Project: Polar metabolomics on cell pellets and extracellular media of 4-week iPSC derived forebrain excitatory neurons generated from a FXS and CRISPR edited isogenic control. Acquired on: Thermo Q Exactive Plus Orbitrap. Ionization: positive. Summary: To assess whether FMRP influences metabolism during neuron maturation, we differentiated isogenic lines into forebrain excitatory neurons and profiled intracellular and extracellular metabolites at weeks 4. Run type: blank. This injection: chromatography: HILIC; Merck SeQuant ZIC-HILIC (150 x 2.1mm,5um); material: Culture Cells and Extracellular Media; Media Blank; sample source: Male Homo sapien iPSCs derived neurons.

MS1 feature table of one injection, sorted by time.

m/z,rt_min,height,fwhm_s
183.076,6.83,5.1e5,16
218.137,6.83,3.6e5,14
255.101,6.83,2.6e5,7
262.103,6.86,5.3e5,17
479.209,6.86,4.8e5,10
480.187,6.86,3.6e5,23
155.082,6.86,3.2e5,16
296.091,6.86,1.5e5,11
258.067,6.88,8.2e5,21
429.201,6.88,6.9e5,25
244.129,6.88,4.3e5,11
284.085,6.88,3.9e5,20
473.165,6.88,3.5e5,24
172.108,6.88,2.9e5,13
110.060,6.88,2.0e5,27
85.040,6.88,1.1e5,21
89.071,6.90,4.6e5,14
674.295,6.90,2.0e5,8
202.084,6.90,1.5e5,6
207.107,6.93,2.9e5,182
129.066,6.93,2.7e5,14
163.098,6.93,2.2e5,24
480.172,6.93,1.3e5,7
150.103,6.93,1.1e5,27
122.097,6.93,9.8e4,17
439.221,6.95,4.7e5,17
718.258,6.95,2.6e5,13
218.080,6.95,2.1e5,10
205.097,6.95,2.0e5,23
281.109,6.95,1.9e5,16
123.078,6.95,1.4e5,11
249.087,6.95,1.3e5,9
121.076,6.95,1.2e5,19
190.050,6.95,9.7e4,27
168.113,6.95,9.6e4,54
142.061,6.95,8.2e4,30
417.209,6.95,8.0e4,11
186.149,6.97,1.7e5,61
388.342,6.97,1.6e5,46
170.081,6.97,1.3e5,19
318.073,6.97,1.1e5,11
149.060,6.97,1.1e5,33
166.065,6.97,1.0e5,26
155.154,6.97,9.6e4,31
501.165,7.00,8.1e5,27
144.066,7.00,3.2e5,27
740.252,7.00,2.1e5,13
517.139,7.00,1.8e5,7
179.093,7.00,1.5e5,56
124.041,7.00,1.2e5,17
163.110,7.02,7.9e5,11
102.092,7.02,7.8e5,14
343.189,7.02,3.6e5,11
148.043,7.02,2.0e5,11
360.179,7.02,1.9e5,13
172.097,7.02,1.3e5,59
278.248,7.02,1.2e5,14
478.194,7.02,1.2e5,9
152.071,7.02,1.2e5,47
168.138,7.02,1.2e5,31
160.133,7.02,1.1e5,13
150.058,7.02,8.7e4,47
85.029,7.02,8.1e4,6
139.061,7.02,7.0e4,10
155.093,7.02,6.7e4,17
110.072,7.05,5.8e5,9
333.169,7.05,4.3e5,11
101.108,7.05,2.9e5,49
167.093,7.05,1.9e5,33
146.980,7.05,1.9e5,16
149.082,7.05,1.9e5,79
263.081,7.05,1.5e5,16
198.124,7.05,1.3e5,29
280.075,7.05,1.2e5,7
185.092,7.05,1.1e5,13
302.196,7.05,7.7e4,10
139.018,7.07,5.1e5,27
144.982,7.07,3.9e5,19
162.124,7.07,3.7e5,11
103.039,7.07,2.9e5,10
284.059,7.07,2.3e5,9
128.107,7.07,1.6e5,74
116.144,7.07,1.3e5,77
186.124,7.07,8.4e4,39
132.056,7.07,7.6e4,37
129.139,7.07,7.6e4,21
124.087,7.09,7.4e5,10
250.051,7.09,6.8e5,11
122.072,7.09,5.3e5,10
244.098,7.09,3.6e5,19
224.112,7.09,3.1e5,24
144.928,7.09,1.8e5,7
97.992,7.09,1.5e5,26
428.275,7.09,1.4e5,19
115.095,7.09,1.1e5,26
165.120,7.09,1.0e5,10
158.093,7.09,9.5e4,11
101.035,7.09,9.3e4,43
150.066,7.09,9.3e4,30
154.134,7.09,9.0e4,20
146.118,7.09,7.9e4,13
708.510,7.09,6.7e4,16
207.101,7.09,6.0e4,17
128.954,7.12,8.5e5,7
146.165,7.12,3.2e5,31
108.056,7.12,1.0e5,44
260.072,7.12,9.6e4,16
135.067,7.12,8.5e4,34
122.007,7.12,7.6e4,6
340.259,7.12,7.5e4,37
101.060,7.12,6.5e4,47
102.128,7.14,3.7e5,34
89.108,7.14,2.1e5,21
158.118,7.14,1.9e5,74
261.088,7.14,1.5e5,20
160.035,7.14,1.1e5,9
139.098,7.14,8.2e4,33
284.331,7.14,8.0e4,22
184.108,7.14,7.2e4,39
181.108,7.14,7.0e4,34
213.160,7.14,6.9e4,37
283.070,7.14,6.9e4,13
154.990,7.14,6.3e4,6
164.067,7.16,6.8e5,27
75.100,7.16,3.6e5,76
188.035,7.16,3.5e5,11
154.098,7.16,2.2e5,57
416.373,7.16,2.1e5,27
175.108,7.16,1.1e5,14
235.080,7.16,1.0e5,21
326.090,7.16,1.0e5,7
279.093,7.16,9.5e4,26
94.046,7.16,6.0e4,7
170.129,7.16,5.5e4,10
172.170,7.16,5.5e4,30
187.144,7.16,5.5e4,16
210.017,7.19,2.3e5,10
124.042,7.19,1.2e5,14
320.036,7.19,1.0e5,9
147.022,7.19,9.4e4,16
137.107,7.19,5.7e4,29
167.082,7.19,5.4e4,9
284.197,7.21,1.8e5,11
182.033,7.21,1.6e5,26
200.165,7.21,1.4e5,60
87.056,7.21,1.2e5,49
153.077,7.21,9.1e4,47
161.096,7.21,7.3e4,34
121.975,7.21,7.2e4,26
127.087,7.24,7.6e5,7
170.092,7.24,1.3e5,49
164.093,7.24,1.3e5,19
116.067,7.24,1.0e5,10
96.922,7.24,9.9e4,26
151.087,7.24,8.1e4,44
124.898,7.24,6.8e4,11
204.088,7.24,6.5e4,26
257.153,7.24,5.9e4,7
180.113,7.24,5.1e4,9
173.082,7.24,5.0e4,11
267.174,7.26,4.2e5,24
149.027,7.26,2.0e5,16
277.199,7.26,1.7e5,57
277.083,7.26,1.3e5,10
119.086,7.26,9.4e4,37
284.164,7.26,9.2e4,16
292.036,7.26,9.2e4,10
213.123,7.26,8.8e4,33
178.098,7.26,8.7e4,37
299.065,7.26,7.0e4,6
132.097,7.26,6.9e4,30
277.089,7.26,6.3e4,9
200.128,7.26,4.9e4,11
160.116,7.26,4.9e4,9
280.162,7.26,4.5e4,14
115.070,7.26,4.4e4,13
126.076,7.26,4.3e4,13
173.129,7.28,2.0e5,86
338.082,7.28,1.5e5,7
141.077,7.28,7.1e4,20
168.069,7.28,6.8e4,26
180.102,7.28,6.4e4,19
236.164,7.28,5.1e4,13
365.207,7.28,5.0e4,27
402.148,7.31,7.0e5,7
316.100,7.31,3.2e5,9
95.086,7.31,9.7e4,44
424.130,7.31,9.4e4,6
143.118,7.31,6.1e4,34
163.087,7.31,5.4e4,10
286.238,7.31,5.2e4,20
147.055,7.31,4.6e4,19
133.101,7.31,4.3e4,30
115.051,7.33,1.2e5,73
308.134,7.33,9.5e4,23
215.094,7.33,8.7e4,30
180.087,7.33,8.6e4,16
138.055,7.33,7.9e4,30
159.157,7.33,7.6e4,29
158.981,7.33,7.5e4,19
344.145,7.33,6.2e4,6
258.110,7.33,5.9e4,16
178.108,7.33,5.4e4,14
388.181,7.33,5.3e4,7
141.006,7.33,5.3e4,20
260.124,7.36,8.2e5,10
362.155,7.36,5.2e5,9
178.123,7.36,3.1e5,41
258.097,7.36,2.9e5,10
230.102,7.36,2.2e5,10
163.075,7.36,1.3e5,56
484.140,7.36,1.0e5,10
73.529,7.36,7.0e4,7
309.042,7.36,6.3e4,11
146.060,7.36,6.0e4,29
150.078,7.36,4.8e4,11
248.113,7.38,4.7e5,10
129.055,7.38,9.3e4,13
163.133,7.38,9.3e4,43
200.008,7.38,8.5e4,17
552.059,7.38,8.5e4,9
111.044,7.38,5.9e4,13
165.114,7.38,5.8e4,30
215.158,7.38,5.5e4,16
71.061,7.38,5.1e4,7
223.169,7.38,5.0e4,26
130.162,7.38,3.7e4,14
158.154,7.40,7.7e5,24
304.086,7.40,1.4e5,10
287.060,7.40,8.3e4,9
554.056,7.40,7.8e4,10
286.310,7.40,5.8e4,20
284.124,7.40,5.7e4,9
342.118,7.40,5.4e4,11
285.119,7.40,5.0e4,16
711.070,7.43,8.3e5,10
338.050,7.43,6.3e5,9
340.047,7.43,5.6e5,10
446.054,7.43,4.5e5,10
717.061,7.43,4.3e5,10
709.073,7.43,4.1e5,9
499.057,7.43,3.8e5,10
444.057,7.43,3.6e5,10
336.053,7.43,3.1e5,9
448.051,7.43,3.1e5,10
497.060,7.43,3.0e5,9
501.054,7.43,2.7e5,10
179.041,7.43,2.7e5,9
285.047,7.43,2.7e5,10
177.044,7.43,2.6e5,9
198.011,7.43,2.3e5,22
342.044,7.43,2.2e5,10
391.053,7.43,2.1e5,10
719.058,7.43,2.1e5,9
393.051,7.43,1.9e5,9
246.097,7.43,1.9e5,11
442.059,7.43,1.6e5,7
212.087,7.43,1.6e5,14
283.050,7.43,1.6e5,10
287.044,7.43,1.5e5,9
503.051,7.43,1.5e5,9
183.087,7.43,1.3e5,9
495.063,7.43,1.1e5,7
450.048,7.43,1.1e5,7
194.010,7.43,9.8e4,20
113.046,7.43,9.4e4,34
707.075,7.43,8.7e4,7
607.060,7.43,8.4e4,9
389.056,7.43,8.2e4,6
212.081,7.43,7.8e4,16
721.054,7.43,7.5e4,6
181.038,7.43,7.1e4,9
660.062,7.43,6.4e4,6
344.041,7.43,6.3e4,6
313.176,7.43,6.0e4,17
215.103,7.43,5.3e4,17
172.112,7.43,3.5e4,9
212.106,7.45,1.5e5,22
395.047,7.45,9.7e4,7
196.007,7.45,8.8e4,17
191.093,7.45,7.5e4,33
147.065,7.45,6.7e4,7
152.983,7.45,5.2e4,19
115.059,7.45,4.9e4,9
275.853,7.45,4.8e4,14
658.066,7.45,4.7e4,9
154.980,7.45,4.3e4,9
284.134,7.48,1.9e5,14
156.984,7.48,1.4e5,22
213.094,7.48,1.4e5,22
217.894,7.48,5.4e4,13
144.066,7.50,5.8e5,43
239.139,7.50,3.7e5,29
212.104,7.50,1.2e5,23
403.133,7.50,9.5e4,19
134.081,7.50,9.3e4,26
419.097,7.50,7.4e4,9
72.082,7.50,6.2e4,20
220.097,7.50,6.0e4,13
167.082,7.50,6.0e4,13
198.965,7.50,5.9e4,19
137.046,7.50,5.0e4,9
76.040,7.50,4.6e4,9
198.128,7.50,4.2e4,22
241.129,7.52,8.6e4,10
184.030,7.52,8.5e4,26
124.112,7.52,8.2e4,36
202.108,7.52,6.5e4,29
383.217,7.52,5.5e4,29
197.103,7.52,4.7e4,13
80.948,7.55,4.3e5,30
326.082,7.55,1.7e5,9
82.945,7.55,1.6e5,30
292.036,7.55,1.3e5,10
174.087,7.55,1.0e5,17
205.068,7.57,8.4e5,9
284.197,7.57,1.8e5,10
428.275,7.57,1.1e5,13
116.068,7.57,8.0e4,19
127.087,7.60,7.3e5,44
347.094,7.60,3.8e5,13
307.026,7.60,2.3e5,14
247.140,7.60,2.3e5,11
190.108,7.60,2.0e5,40
383.116,7.60,1.5e5,14
369.076,7.60,1.3e5,10
170.118,7.60,9.7e4,37
112.040,7.60,6.2e4,30
320.074,7.60,5.3e4,11
441.156,7.62,1.8e5,9
142.134,7.62,1.7e5,33
199.056,7.62,1.4e5,4
165.051,7.62,1.3e5,10
166.065,7.62,8.7e4,13
198.043,7.64,3.3e5,14
260.072,7.64,2.8e5,16
385.003,7.64,2.5e5,14
299.053,7.64,1.9e5,14
261.121,7.64,1.8e5,11
455.186,7.64,1.6e5,10
275.103,7.64,1.3e5,11
406.079,7.64,1.1e5,6
256.069,7.64,8.5e4,7
237.196,7.64,7.8e4,32
261.088,7.67,8.5e5,13
70.066,7.67,8.4e5,40
407.076,7.67,4.7e5,9
244.079,7.67,4.0e5,11
194.085,7.67,2.6e5,73
91.030,7.67,1.4e5,57
521.178,7.67,1.1e5,7
127.050,7.67,1.1e5,49
413.083,7.67,1.0e5,11
159.077,7.67,1.0e5,39
602.189,7.67,8.9e4,9
180.102,7.67,6.1e4,9
390.105,7.69,6.6e5,10
115.087,7.69,6.2e5,64
341.174,7.69,4.2e5,11
402.133,7.69,3.0e5,11
329.100,7.69,2.4e5,7
217.067,7.69,2.4e5,13
488.177,7.69,2.3e5,7
424.115,7.69,2.2e5,14
258.094,7.69,1.9e5,14
193.095,7.69,1.7e5,11
216.065,7.69,1.5e5,9
165.077,7.69,1.1e5,30
154.086,7.69,7.9e4,42
170.096,7.69,7.5e4,37
365.105,7.71,8.8e5,14
330.096,7.71,7.1e5,9
308.115,7.71,5.8e5,10
235.072,7.71,4.7e5,9
142.048,7.71,4.7e5,9
230.045,7.71,3.9e5,11
233.036,7.71,3.5e5,7
396.129,7.71,3.2e5,9
89.108,7.71,3.0e5,100
172.116,7.71,2.8e5,16
314.138,7.71,2.8e5,6
251.017,7.71,2.4e5,7
305.069,7.71,2.4e5,13
75.058,7.71,2.4e5,9
274.071,7.71,2.0e5,11
162.076,7.71,1.9e5,26
261.093,7.71,1.5e5,6
173.041,7.71,1.4e5,13
317.025,7.71,1.4e5,7
114.128,7.71,1.3e5,59
140.038,7.71,1.2e5,6
381.079,7.71,1.0e5,9
277.070,7.71,1.0e5,7
130.123,7.71,9.8e4,11
143.082,7.74,8.2e5,16
98.061,7.74,7.9e5,11
87.092,7.74,6.3e5,54
213.090,7.74,4.2e5,9
124.079,7.74,3.8e5,9
283.075,7.74,2.9e5,11
